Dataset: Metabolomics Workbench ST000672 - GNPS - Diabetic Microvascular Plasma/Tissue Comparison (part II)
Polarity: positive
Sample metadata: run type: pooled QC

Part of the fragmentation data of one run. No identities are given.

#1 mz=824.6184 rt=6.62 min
184.0726:129 185.0749:11 338.3041:8 389.3023:35 406.3683:12 544.3420:38 626.5809:10 639.5755:7 644.5934:10 644.6279:25 662.6243:17 662.6555:14 681.5731:36 736.5644:22 737.5707:26 764.4842:22 764.5148:6 766.5688:153 792.5845:12 806.6448:57 821.9559:7 824.6078:999

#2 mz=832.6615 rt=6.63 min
184.0732:408 385.2733:25 478.3272:27 576.3099:18 645.5872:19 646.5844:40 647.5845:189 649.5053:30 731.6031:52 745.5938:16 772.5114:43 773.5119:40 774.5682:167 832.6591:999

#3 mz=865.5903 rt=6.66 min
184.0716:41 264.2680:21 265.2724:13 279.2686:12 304.0813:11 339.2877:11 540.3060:13 561.5214:34 562.5235:143 571.3083:10 587.5930:20 605.5991:28 605.6233:11 623.6075:16 680.5685:80 734.5652:231 767.6559:207 780.5629:10 781.5512:51 783.5621:13 783.5974:19 785.6583:54 811.5406:16 811.5737:12 829.5759:35 847.5760:61 847.6202:23 865.5955:999

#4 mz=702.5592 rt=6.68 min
155.0107:43 311.2579:658 312.2617:999 313.2654:718 314.2775:172 315.2802:98 338.2764:58 339.2867:113 340.2920:140 341.2944:87 362.2470:40 363.2486:52 364.2542:52 388.2615:57 389.2622:94 390.2747:448 391.2795:537 392.2835:385 419.2547:108 435.2652:64 436.2726:54 559.5099:68 560.5140:95 561.5164:982 684.5156:109

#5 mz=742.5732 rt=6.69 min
184.0733:174 601.5168:354 627.5312:68 742.5673:999

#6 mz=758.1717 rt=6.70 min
184.0730:999 185.0770:43 339.2891:79 480.3062:85 726.5450:111

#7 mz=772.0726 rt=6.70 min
184.0746:493 262.2511:110 263.2541:87 313.2728:51 504.3481:40 561.5314:68 573.5411:274 575.4974:51 590.5624:45 591.5528:268 599.4975:117 600.5024:76 723.4672:50 723.4955:143 724.4960:145 753.6012:787 754.6166:115 760.5841:999 761.5867:868 772.0698:302

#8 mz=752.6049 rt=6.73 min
262.2521:59 361.2734:409 362.2770:708 363.2809:436 364.2596:121 365.2634:178 366.2690:93 387.2894:214 388.2937:421 389.2946:341 390.2761:320 391.2795:463 392.2816:278 485.2838:71 486.2902:48 572.5409:105 609.5236:65 610.5240:102 611.5298:999 734.5328:107

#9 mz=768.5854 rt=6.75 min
184.0736:170 627.5345:600 760.5848:250 768.5790:999

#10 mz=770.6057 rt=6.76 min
184.0732:191 262.2526:77 560.5386:28 572.5363:171 590.5504:213 628.5382:21 629.5388:147 752.6014:522 760.5863:102 761.5867:234 762.5878:232 763.5901:81 770.6018:999

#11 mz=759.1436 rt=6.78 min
184.0728:999 185.0756:99 264.2705:40 339.2888:41 560.5378:46 578.5251:52 578.5579:54 740.6034:155 741.5950:83 756.5389:50

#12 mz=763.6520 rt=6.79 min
184.0733:999 185.0762:491 186.0774:380 187.0805:52 761.1484:90

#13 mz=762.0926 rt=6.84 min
125.0006:59 184.0735:999 185.0764:228

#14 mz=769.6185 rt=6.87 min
184.0729:99 341.3042:43 342.3083:43 627.5312:82 628.5358:999 760.5808:219 761.5842:192

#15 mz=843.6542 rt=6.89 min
184.0732:132 603.5342:226 658.5818:350 659.5944:58 744.5489:183 760.5815:999 783.5010:145 843.6553:354

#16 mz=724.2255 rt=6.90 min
121.1012:94 264.2758:192 339.2932:395 361.2741:999 364.2621:512 386.2514:464 484.2754:142 583.5137:389 706.5557:57 707.5165:342

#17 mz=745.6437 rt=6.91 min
184.0738:55 265.2532:40 603.5322:321 604.5353:999 606.1497:54

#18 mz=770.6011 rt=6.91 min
184.0734:140 342.3084:22 627.5338:37 628.5327:65 629.5400:475 752.6027:33 770.5905:999

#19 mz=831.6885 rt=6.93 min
184.0729:160 467.3620:30 603.5327:302 633.6329:13 646.5791:17 651.6461:20 669.6589:14 744.5521:243 813.6702:36 831.6891:999

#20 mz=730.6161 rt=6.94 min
284.2940:124 532.5405:43 550.5521:707 568.5629:999 730.6127:417

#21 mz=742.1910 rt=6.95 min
184.0711:70 264.2677:215 278.2840:80 341.3052:75 544.5450:112 550.5568:85 562.5562:404 580.5656:66 601.5140:191 627.5303:427 724.6024:999 725.5030:87

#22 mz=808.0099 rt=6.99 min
184.0723:66 262.2546:167 263.2566:97 609.5817:89 627.5894:351 645.6025:40 789.6395:999

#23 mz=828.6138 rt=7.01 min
264.2682:179 604.5345:51 612.6061:46 630.6138:200 648.6265:583 666.6359:221 810.6785:999

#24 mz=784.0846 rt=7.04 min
146.9821:94 184.0724:999 262.2557:60 389.2974:47 530.3045:65 578.5151:83 586.5324:84 586.5598:133 600.5027:229 600.5445:64 603.5944:64 604.5708:193 621.6019:76 627.5356:160 627.5707:65 642.5481:143 724.4906:352 725.4713:47 725.5207:58 752.5577:48 761.5759:96 762.5709:54 765.6204:48 766.6119:434 782.0632:48 782.5514:77 782.5844:91 784.0768:153

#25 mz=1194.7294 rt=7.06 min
289.1519:71 588.3132:40 937.1068:69 993.6528:53 1050.1882:72 1087.3381:67 1087.6676:67 1120.3585:280 1120.6902:241 1123.7231:58 1139.3622:50 1173.2583:79 1173.7605:45 1177.7084:102 1178.0413:56 1183.3823:999 1183.7155:799 1189.0579:143 1189.3918:110 1194.7463:89

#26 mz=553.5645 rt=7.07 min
252.2692:59 253.2710:62 264.2689:543 265.2724:564 282.2788:76 283.2827:86 505.5142:46 517.5156:159 535.5260:999

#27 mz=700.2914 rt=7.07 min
265.2730:128 282.2745:75 309.2397:580 311.2590:999 313.2763:420 337.2754:233 339.2887:319 364.2475:43 364.2680:192 388.2565:364 390.2733:399 392.2806:44 392.2946:144 419.2480:46 434.2705:70 436.2979:117 462.2978:144 559.5066:701 682.5473:58

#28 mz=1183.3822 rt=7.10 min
289.1501:71 588.3120:35 614.3307:46 803.4156:33 885.4552:26 937.1016:83 937.6155:30 993.6531:66 994.1350:31 1014.5767:42 1050.1785:109 1050.6873:48 1087.3416:59 1087.6707:33 1120.3571:235 1120.6837:217 1120.7540:29 1123.7141:85 1139.3544:39 1139.6766:26 1161.6310:37 1173.2423:76 1173.7297:30 1173.7822:29 1177.7117:161 1178.0522:63 1179.6000:30 1183.3750:999

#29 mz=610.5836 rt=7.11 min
59.0631:97 252.2664:130 264.2688:504 282.2784:55 312.2601:50 338.2772:57 339.2795:48 562.5544:127 574.5537:390 575.4925:191 592.5659:999 593.5047:52 610.5836:789

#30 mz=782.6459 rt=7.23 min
184.0729:52 264.2682:224 584.5730:122 602.5844:439 620.5933:86 641.5496:85 723.5472:43 764.6362:999 782.6393:783
